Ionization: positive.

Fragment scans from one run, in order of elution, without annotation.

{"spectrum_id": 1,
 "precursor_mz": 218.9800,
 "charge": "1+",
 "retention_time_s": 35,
 "peak_list": [[218.983,999],[190.988,156],[200.973,131],[162.994,28],[82.945,23],[134.999,22],[172.978,16],[182.962,11],[153.009,9],[84.960,7]]}

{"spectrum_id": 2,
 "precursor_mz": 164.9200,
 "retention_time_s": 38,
 "peak_list": [[164.920,999],[101.025,165],[100.024,75],[119.036,52],[83.014,31],[147.091,29],[142.035,28],[118.035,25],[119.019,16],[124.041,16]]}

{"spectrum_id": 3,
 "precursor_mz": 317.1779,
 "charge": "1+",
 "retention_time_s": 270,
 "peak_list": [[317.182,999],[93.070,121],[95.085,119],[81.070,119],[107.085,105],[109.064,90],[205.098,88],[282.140,87],[299.134,85],[121.065,79]]}

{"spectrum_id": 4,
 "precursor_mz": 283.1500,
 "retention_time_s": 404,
 "peak_list": [[265.143,999],[107.085,870],[223.131,865],[219.138,798],[181.086,781],[247.132,708],[205.122,703],[139.075,683],[221.116,594],[109.101,590]]}

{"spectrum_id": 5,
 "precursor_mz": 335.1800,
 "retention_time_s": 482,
 "peak_list": [[335.183,999],[317.174,540],[317.211,422],[119.085,337],[299.163,329],[271.169,323],[159.116,318],[145.101,303],[95.085,286],[93.070,259]]}
